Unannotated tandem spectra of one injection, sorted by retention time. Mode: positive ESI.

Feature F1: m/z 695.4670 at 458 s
strong, > 20 %	120.9406, 575.5021, 576.5046, 597.4820, 598.4891, 599.4946, 695.4692
weak, ≤ 20 %	123.0900, 239.2247, 263.2137, 337.2600, 359.2108, 361.2243, 417.2521, 577.5184, 600.5035, 637.4890, 693.4427

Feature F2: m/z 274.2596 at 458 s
strong, > 20 %	256.2451, 274.2585
weak, ≤ 20 %	88.0438, 88.0812, 106.0561, 254.2309

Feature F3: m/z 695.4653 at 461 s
strong, > 20 %	120.9399, 575.5013, 576.5079, 597.4828, 598.4889, 695.4742
weak, ≤ 20 %	88.0813, 109.0715, 123.0885, 223.0784, 239.2165, 263.2231, 337.2677, 359.2118, 577.5118, 599.4940, 600.5084, 680.6624

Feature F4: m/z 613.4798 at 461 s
strong, > 20 %	613.4794
weak, ≤ 20 %	122.0698, 163.0490, 176.0477, 237.0902, 248.0819, 264.1198, 282.2657, 299.2956, 303.2165, 310.2943, 319.1904, 327.3281, 327.9167, 333.2296, 334.2327, 559.5062, 611.3270

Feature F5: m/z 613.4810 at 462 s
strong, > 20 %	613.4803
weak, ≤ 20 %	163.0524, 193.0636, 209.0622, 249.0953, 255.1037, 282.2675, 299.2899, 310.2953, 311.3010, 327.3250, 333.2300, 334.2339, 439.2299, 446.4110, 611.2990, 611.3371, 611.3705

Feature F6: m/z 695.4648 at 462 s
strong, > 20 %	120.9386, 575.5017, 576.5065, 597.4842, 598.4920, 695.4709
weak, ≤ 20 %	81.0390, 109.0725, 123.0153, 263.2263, 282.2664, 337.2650, 361.2275, 433.2258, 577.5134, 599.4988, 680.6561, 693.4551

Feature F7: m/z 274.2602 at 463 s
strong, > 20 %	256.2460, 274.2594
weak, ≤ 20 %	88.0441, 91.0252, 100.0440, 102.0616, 106.0573, 155.0609, 191.0668, 213.0904, 218.0949, 230.2294, 233.1162, 254.2306

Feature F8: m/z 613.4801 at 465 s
strong, > 20 %	333.2311, 613.4799
weak, ≤ 20 %	88.0794, 123.0131, 181.0635, 197.0609, 211.0741, 221.0975, 237.0949, 279.1057, 281.2845, 282.2636, 299.2945, 310.2960, 325.1518, 334.2369, 335.2278, 611.3307

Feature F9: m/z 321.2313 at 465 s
strong, > 20 %	123.0536, 179.1219, 265.1658, 321.2322
weak, ≤ 20 %	93.0406, 95.0560, 107.0546, 109.0362, 109.0715, 121.0730, 124.0568, 135.0546, 137.0707, 147.0949, 193.1385, 261.2064, 266.1692, 303.2143

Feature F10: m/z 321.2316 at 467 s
strong, > 20 %	123.0533, 179.1219, 265.1646, 321.2317
weak, ≤ 20 %	95.0562, 97.0710, 107.0574, 109.0367, 119.0584, 124.0581, 135.0545, 137.0690, 147.0934, 165.1048, 180.1249, 266.1704, 279.1866, 303.2206

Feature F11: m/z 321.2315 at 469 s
strong, > 20 %	123.0537, 179.1216, 265.1655, 321.2306
weak, ≤ 20 %	95.0552, 105.0415, 107.0564, 109.0367, 121.0741, 124.0569, 133.0746, 135.0550, 137.0703, 149.0722, 180.1255, 247.1537, 266.1684, 303.2177

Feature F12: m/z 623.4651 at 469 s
strong, > 20 %	343.2153, 344.2160
weak, ≤ 20 %	123.0135, 262.2390, 282.2668, 299.2920, 321.2281, 345.2203, 393.9626, 455.9853, 475.9861, 477.9864, 539.9471, 540.0027, 558.0225, 558.4740, 621.3180, 621.4026

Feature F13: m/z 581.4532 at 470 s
strong, > 20 %	301.2015, 302.2062, 303.2159
weak, ≤ 20 %	88.0812, 89.0104, 122.0695, 124.0213, 140.0431, 237.0933, 251.1049, 281.2844, 282.2646, 283.2694, 304.2223, 521.5298, 578.6573, 579.3123, 581.4520

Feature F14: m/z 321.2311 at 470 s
strong, > 20 %	179.1219
weak, ≤ 20 %	85.0340, 93.0400, 95.0541, 107.0564, 109.0359, 121.0747, 123.0535, 124.0573, 135.0547, 137.0688, 149.0715, 180.1249, 181.1295, 193.1384, 261.2078, 265.1658, 321.2309

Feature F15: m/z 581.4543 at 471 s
strong, > 20 %	301.2008, 303.2156
weak, ≤ 20 %	89.0097, 176.0407, 181.0612, 218.0627, 251.0790, 282.2606, 295.1367, 297.1548, 302.2006, 304.2143, 321.2300, 351.1643, 365.0982, 579.3494, 579.4094, 581.4465

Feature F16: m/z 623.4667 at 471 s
strong, > 20 %	282.2646, 299.2958, 343.2139, 344.2159, 455.9841, 477.9817, 540.0046, 558.0189
weak, ≤ 20 %	281.2814, 395.9624, 413.9764, 475.9912, 537.5280, 541.0092, 620.4875, 621.3110, 621.3688, 621.4177

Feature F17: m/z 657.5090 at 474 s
strong, > 20 %	657.5087
weak, ≤ 20 %	123.0133, 162.0288, 176.0420, 179.0425, 180.0837, 184.9632, 282.2624, 283.2634, 299.2916, 319.2146, 343.2133, 375.2371, 599.3856, 655.3084, 655.4091, 655.4891, 655.5870

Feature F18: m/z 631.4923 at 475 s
strong, > 20 %	629.5554, 631.4901
weak, ≤ 20 %	181.0659, 184.9609, 193.0642, 195.0835, 267.1149, 295.1388, 319.2153, 375.2164, 375.2362, 585.5381, 586.4321, 629.0983, 629.4697

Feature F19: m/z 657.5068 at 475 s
strong, > 20 %	657.5082
weak, ≤ 20 %	176.0423, 183.0726, 197.0606, 209.0610, 223.0736, 282.2635, 299.2949, 319.2153, 320.2118, 375.2431, 537.5443, 655.3513, 655.4843, 655.5652, 655.5857

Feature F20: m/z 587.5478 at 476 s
strong, > 20 %	587.5464
weak, ≤ 20 %	88.0808, 137.0315, 166.0371, 221.0957, 235.0353, 277.0946, 343.2103, 500.4885, 584.2646, 585.5200

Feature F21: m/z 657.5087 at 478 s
strong, > 20 %	657.5090
weak, ≤ 20 %	105.0385, 133.9956, 191.0473, 193.0667, 209.0599, 231.0854, 249.0888, 282.2675, 295.1342, 310.3056, 319.2133, 339.2852, 375.2380, 376.2429, 655.3241, 655.4934, 655.5627

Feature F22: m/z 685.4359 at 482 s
strong, > 20 %	685.4348
weak, ≤ 20 %	80.9144, 123.0164, 176.0414, 181.0632, 237.0962, 282.2648, 299.2878, 309.1156, 310.3022, 561.5004, 575.5071, 622.0269, 626.4771, 682.3480, 683.4459, 683.5489, 683.6076

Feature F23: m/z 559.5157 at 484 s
strong, > 20 %	559.5148
weak, ≤ 20 %	119.0570, 162.0259, 181.0616, 191.0178, 197.0556, 200.9515, 211.0776, 237.0941, 248.0742, 266.2701, 284.2817, 499.2675, 502.2111, 538.5176, 539.5175, 557.4319, 557.4929

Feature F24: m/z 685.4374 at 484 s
strong, > 20 %	685.4373
weak, ≤ 20 %	121.0344, 181.0612, 235.1143, 248.0682, 310.2997, 310.9103, 367.1655, 381.1834, 572.4843, 575.4990, 599.5571, 622.0222, 682.2722, 683.3447, 683.4990, 683.5414, 683.6260

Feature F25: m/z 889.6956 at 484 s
strong, > 20 %	889.6953
weak, ≤ 20 %	88.0810, 211.0352, 291.1845, 569.4620, 575.5084, 589.4393, 599.4970, 609.4499, 610.4457, 613.4819, 621.4818, 622.4774, 638.5071, 717.4514, 718.4445, 719.4598, 887.6933

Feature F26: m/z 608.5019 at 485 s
strong, > 20 %	608.4985
weak, ≤ 20 %	123.0157, 165.0688, 221.0555, 251.1091, 282.2644, 299.2917, 303.2197, 306.2715, 307.2686, 310.3062, 311.1328, 328.2502, 372.2160, 565.5620, 605.3999, 605.4501, 606.4545

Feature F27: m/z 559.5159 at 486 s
strong, > 20 %	559.5152
weak, ≤ 20 %	105.0421, 123.0173, 123.0499, 137.0327, 162.0291, 176.0429, 181.0609, 223.0764, 284.2816, 296.1026, 346.9678, 387.3157, 499.2742, 500.2647, 501.2933, 538.5156, 557.4963

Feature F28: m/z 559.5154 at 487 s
strong, > 20 %	559.5146
weak, ≤ 20 %	88.0817, 95.0566, 104.0801, 123.0109, 175.0087, 177.0680, 181.0675, 183.0437, 184.9573, 211.0776, 223.0804, 295.1455, 297.1151, 383.2103, 557.3069, 557.3706, 557.4828

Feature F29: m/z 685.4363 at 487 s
strong, > 20 %	685.4392
weak, ≤ 20 %	88.0807, 123.0173, 176.0450, 197.0554, 207.0802, 237.0941, 437.1859, 566.5668, 571.4753, 575.5012, 598.5601, 614.4858, 683.2928, 683.4304, 683.6301

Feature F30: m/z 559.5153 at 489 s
strong, > 20 %	559.5143
weak, ≤ 20 %	88.0799, 104.0789, 118.0937, 123.0540, 140.0417, 176.0454, 178.9739, 184.9582, 195.0787, 237.0901, 255.1082, 319.1343, 373.1730, 499.2780, 500.2732, 501.2735, 557.4915

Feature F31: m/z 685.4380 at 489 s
strong, > 20 %	685.4384
weak, ≤ 20 %	121.0726, 123.0148, 163.0884, 175.0159, 300.2769, 310.3005, 560.5009, 571.4660, 614.4715, 614.5124, 682.2773, 682.5136, 683.2745, 683.3465, 683.3871, 683.5849, 683.6349

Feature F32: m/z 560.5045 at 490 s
strong, > 20 %	560.5103
weak, ≤ 20 %	88.0799, 105.0403, 123.0147, 176.0419, 179.0817, 181.0655, 311.1082, 341.2019, 391.1966, 557.4462, 557.4891, 558.2874, 558.3809, 558.4440

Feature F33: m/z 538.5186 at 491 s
strong, > 20 %	264.2538, 282.2674
weak, ≤ 20 %	105.0394, 123.0132, 179.0463, 209.0598, 221.0986, 252.2533, 256.2499, 265.2556, 281.2811, 283.2680, 299.2925, 311.2825, 499.2716, 535.2802, 535.3196, 536.6036

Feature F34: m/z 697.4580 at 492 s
strong, > 20 %	575.5018, 597.4858, 598.4902, 639.4950, 640.5035, 695.4664
weak, ≤ 20 %	80.9158, 82.9121, 95.0562, 120.9385, 123.0154, 123.0901, 193.0627, 263.2238, 433.2274, 576.5087, 599.4994, 641.4965

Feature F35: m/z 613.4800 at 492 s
strong, > 20 %	613.4793
weak, ≤ 20 %	123.0133, 191.0489, 253.0941, 282.2721, 295.1470, 311.1329, 328.3269, 611.3077, 611.3512, 611.5354

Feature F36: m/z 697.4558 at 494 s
strong, > 20 %	80.9152, 575.5060, 597.4851, 598.4894, 639.4972, 640.4977
weak, ≤ 20 %	82.9141, 88.0795, 120.9383, 123.0896, 193.0638, 237.0933, 239.2241, 263.2208, 576.5070, 599.4908, 641.5024, 695.4629

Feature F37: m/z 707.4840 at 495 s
strong, > 20 %	639.4963, 640.4992
weak, ≤ 20 %	88.0808, 90.0243, 90.9472, 325.2008, 495.2602, 496.2625, 551.3281, 552.3253, 607.3900, 608.3889, 639.3813, 641.5051, 642.4988, 663.4567

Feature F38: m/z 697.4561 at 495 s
strong, > 20 %	80.9153, 575.4987, 597.4891, 639.4941, 640.5024, 695.4553
weak, ≤ 20 %	82.9127, 88.0813, 95.0539, 105.0395, 122.0700, 181.0620, 379.1657, 439.2123, 576.5123, 598.4854, 641.4961, 697.4553

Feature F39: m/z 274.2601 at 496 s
strong, > 20 %	256.2489, 274.2593
weak, ≤ 20 %	70.0313, 88.0442, 100.0483, 102.0626, 106.0558, 107.0595, 123.0546, 178.0540, 191.0682, 218.0920, 230.2344, 233.1182, 254.2292, 255.2394, 257.2494

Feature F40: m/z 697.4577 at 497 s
strong, > 20 %	80.9163, 575.4990, 597.4822, 639.4947, 640.5001
weak, ≤ 20 %	82.9139, 120.9393, 239.2226, 437.1966, 576.5011, 577.5112, 598.4922, 599.5020, 601.5079, 641.5014, 642.4991, 695.3611, 695.4655

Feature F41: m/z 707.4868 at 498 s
strong, > 20 %	639.4973, 640.5017
weak, ≤ 20 %	88.0797, 90.9471, 123.0159, 337.2632, 359.2425, 495.2640, 496.2673, 551.3260, 552.3303, 607.3875, 608.3903, 613.4869, 641.4995, 663.4523, 664.4575, 705.4719

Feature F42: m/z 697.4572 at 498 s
strong, > 20 %	80.9150, 575.5021, 597.4838, 639.4960, 640.5015
weak, ≤ 20 %	81.0394, 82.9118, 120.9385, 193.0677, 361.2286, 433.2162, 439.2198, 576.5082, 598.4862, 599.4888, 641.5030, 695.4649, 695.6368

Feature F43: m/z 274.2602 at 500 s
strong, > 20 %	274.2602
weak, ≤ 20 %	70.0312, 85.0697, 88.0435, 100.0491, 102.0601, 106.0573, 117.0439, 179.0633, 230.2273, 233.1179, 254.2348, 256.2471, 257.2488

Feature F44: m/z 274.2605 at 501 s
strong, > 20 %	256.2485, 274.2599
weak, ≤ 20 %	88.0437, 88.0810, 91.0222, 100.0475, 102.0619, 106.0576, 117.0437, 191.0655, 230.1199, 230.2321, 233.1198, 254.2326, 257.2479

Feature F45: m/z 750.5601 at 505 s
strong, > 20 %	88.0801, 495.2647, 551.3279, 552.3316, 607.3914, 608.3949, 663.4531, 664.4590
weak, ≤ 20 %	71.0524, 439.1937, 496.2617, 497.2640, 553.3338, 597.4914, 609.3986, 665.4581, 747.5394, 750.5615

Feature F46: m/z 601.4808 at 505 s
strong, > 20 %	601.4773
weak, ≤ 20 %	123.0531, 133.9945, 163.0514, 176.0426, 237.0923, 345.1808, 599.3377, 599.5449

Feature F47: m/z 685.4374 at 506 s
strong, > 20 %	685.4374
weak, ≤ 20 %	683.6365

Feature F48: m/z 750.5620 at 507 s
strong, > 20 %	88.0807, 495.2601, 496.2659, 551.3269, 552.3299, 607.3897, 608.3942, 663.4557, 664.4587
weak, ≤ 20 %	71.0523, 89.0831, 439.1980, 497.2686, 553.3348, 609.3923, 665.4573, 666.4664, 750.5654

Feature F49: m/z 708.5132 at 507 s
strong, > 20 %	495.2614, 551.3261, 552.3297, 607.3904, 608.3950, 663.4528, 664.4584
weak, ≤ 20 %	439.2000, 440.2007, 496.2693, 497.2655, 553.3326, 554.3290, 609.4026, 639.4954, 640.5021, 665.4631, 708.5144

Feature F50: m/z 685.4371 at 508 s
strong, > 20 %	685.4368

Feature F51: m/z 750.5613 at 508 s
strong, > 20 %	88.0808, 495.2621, 551.3274, 552.3309, 607.3906, 608.3932, 663.4542, 664.4581
weak, ≤ 20 %	86.0644, 89.0840, 439.1992, 496.2645, 497.2717, 553.3325, 609.3943, 665.4605, 685.4411, 750.5587

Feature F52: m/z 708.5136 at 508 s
strong, > 20 %	495.2634, 496.2674, 551.3254, 552.3282, 607.3915, 608.3950, 663.4544, 664.4571
weak, ≤ 20 %	437.1944, 439.1987, 497.2729, 553.3284, 609.3975, 610.4054, 639.4986, 640.5011, 665.4601, 708.5035

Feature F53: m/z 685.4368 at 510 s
strong, > 20 %	685.4366

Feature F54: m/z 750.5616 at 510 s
strong, > 20 %	88.0806, 495.2630, 551.3262, 552.3286, 607.3908, 608.3937, 663.4540, 664.4570
weak, ≤ 20 %	71.0524, 86.0646, 89.0835, 439.1967, 496.2649, 497.2663, 553.3340, 609.3950, 665.4612, 750.5573

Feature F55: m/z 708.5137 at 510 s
strong, > 20 %	495.2619, 496.2656, 551.3262, 552.3299, 607.3900, 608.3926, 663.4543, 664.4567
weak, ≤ 20 %	383.1306, 439.1974, 440.1975, 497.2673, 553.3308, 609.3987, 613.4807, 639.4938, 665.4609, 666.4597

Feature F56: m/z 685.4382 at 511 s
strong, > 20 %	685.4376

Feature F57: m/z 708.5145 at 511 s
strong, > 20 %	495.2621, 496.2655, 551.3265, 552.3301, 607.3909, 608.3951, 663.4531, 664.4572
weak, ≤ 20 %	439.1980, 440.2022, 497.2679, 553.3346, 554.3273, 609.3996, 610.4085, 665.4622, 666.4648, 708.5101

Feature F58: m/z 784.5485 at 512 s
strong, > 20 %	105.0413, 122.0692, 124.0604, 184.0530, 495.2585, 551.3282, 607.3918, 608.3961, 663.4539, 664.4545
weak, ≤ 20 %	101.0309, 106.0449, 118.0585, 123.0667, 496.2640, 552.3317, 665.4547, 739.4272

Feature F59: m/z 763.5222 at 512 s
strong, > 20 %	101.0414, 104.0781
weak, ≤ 20 %	87.0130, 89.0109, 97.0460, 100.0815, 102.0432, 102.0982, 106.0385, 184.0550, 495.2617, 551.3279, 575.4984, 603.5270, 607.3936, 663.4542, 760.6065, 761.5328

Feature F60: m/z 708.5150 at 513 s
strong, > 20 %	495.2637, 496.2637, 551.3277, 552.3299, 607.3913, 608.3947, 663.4547, 664.4581
weak, ≤ 20 %	383.1394, 439.2001, 440.2032, 495.1516, 497.2721, 498.2697, 553.3316, 609.3969, 613.4789, 665.4636

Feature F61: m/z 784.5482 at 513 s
strong, > 20 %	105.0410, 122.0696, 124.0612, 184.0528, 551.3270, 607.3881, 608.3915, 663.4542
weak, ≤ 20 %	123.0651, 125.0631, 495.2645, 552.3361, 609.4077, 664.4583, 739.4284, 740.4302, 781.5687, 782.5663

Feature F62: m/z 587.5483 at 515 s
strong, > 20 %	587.5483
weak, ≤ 20 %	110.9775, 176.0461, 179.0802, 184.9566, 193.0653, 195.0798, 197.0568, 209.0659, 248.0756, 253.1283, 584.2551, 584.4987, 585.2781, 585.3686, 585.4994

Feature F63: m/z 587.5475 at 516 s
strong, > 20 %	587.5493
weak, ≤ 20 %	123.0153, 140.0430, 162.0299, 239.0710, 251.1060, 311.1275, 584.4955, 585.3980, 585.5117

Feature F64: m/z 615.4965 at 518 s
strong, > 20 %	615.4963
weak, ≤ 20 %	88.0823, 123.0165, 152.0585, 176.0459, 181.0612, 184.9585, 223.0768, 237.0960, 251.1059, 351.1609, 415.2498, 612.5248, 613.2999, 613.3522, 613.5509

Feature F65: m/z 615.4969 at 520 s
strong, > 20 %	615.4955
weak, ≤ 20 %	95.9851, 162.0272, 195.0744, 210.0263, 293.1584, 331.1846, 613.2789, 613.3383, 613.5168, 613.5535

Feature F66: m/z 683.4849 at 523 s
strong, > 20 %	615.4946, 616.4969
weak, ≤ 20 %	88.0815, 90.9455, 163.0542, 181.0633, 310.3012, 325.2010, 439.1914, 495.2582, 551.3259, 607.3868, 608.3928, 617.4976, 618.5004, 663.4560, 681.2674, 681.5023

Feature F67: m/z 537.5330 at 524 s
strong, > 20 %	282.2652, 283.2682
weak, ≤ 20 %	256.2468, 279.1417, 281.2815, 284.2715, 299.2938, 300.2948, 309.0897, 310.3021, 499.2812, 535.2634, 537.5324

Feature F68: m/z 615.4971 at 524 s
strong, > 20 %	615.4961
weak, ≤ 20 %	123.0164, 179.0493, 183.0408, 209.0601, 282.2824, 303.2220, 329.1465, 559.5181, 613.3141, 613.5492

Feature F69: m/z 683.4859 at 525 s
strong, > 20 %	615.4960, 616.4974
weak, ≤ 20 %	90.9451, 122.0672, 193.0616, 197.0557, 263.2160, 295.1318, 365.1896, 401.2609, 495.2691, 551.3342, 552.3355, 617.5042, 618.5018, 680.4720, 681.2815, 681.5126

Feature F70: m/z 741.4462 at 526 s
strong, > 20 %	461.1992, 741.4484
weak, ≤ 20 %	124.9109, 142.9233, 223.0735, 305.2368, 355.2141, 462.2003, 463.2029, 585.4859, 599.4949, 615.4968, 616.5079, 641.5143, 739.4238, 739.5061, 739.6203, 739.6741

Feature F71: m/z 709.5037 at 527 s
strong, > 20 %	641.5136, 642.5156
weak, ≤ 20 %	88.0811, 90.9457, 439.2007, 495.2622, 496.2685, 551.3279, 552.3271, 599.5068, 607.3924, 608.4022, 609.3953, 643.5237, 663.4538, 664.4596, 665.4764, 706.4717

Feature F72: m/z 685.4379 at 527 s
strong, > 20 %	615.4952, 616.5025, 685.4376
weak, ≤ 20 %	88.0809, 95.0578, 122.0703, 123.0131, 154.9843, 223.0750, 397.1881, 573.4792, 617.5058, 682.5110, 683.4642, 683.5087, 683.5670, 683.6362

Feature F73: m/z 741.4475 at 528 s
strong, > 20 %	461.1985, 741.4462
weak, ≤ 20 %	124.9109, 142.9226, 305.2377, 306.2388, 459.1841, 462.2027, 463.2091, 463.2737, 599.5010, 615.4883, 616.4988, 617.4974, 641.5132, 739.4299, 739.5081, 739.7000

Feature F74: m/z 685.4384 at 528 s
strong, > 20 %	615.4938, 616.4981, 685.4356
weak, ≤ 20 %	88.0801, 181.0594, 282.2671, 299.2905, 303.2104, 339.1360, 547.4607, 573.4839, 617.5051, 618.4943, 682.2820, 682.4990, 683.3598, 683.5574, 683.6294

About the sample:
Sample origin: Chlorophyllum rachodes
Acquired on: impact HD
Study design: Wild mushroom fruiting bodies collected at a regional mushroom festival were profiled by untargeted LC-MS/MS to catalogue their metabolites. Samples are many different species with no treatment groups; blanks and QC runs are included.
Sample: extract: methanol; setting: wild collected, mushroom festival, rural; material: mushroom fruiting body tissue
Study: Mount Pisgah Mushrooms 2019 Samples
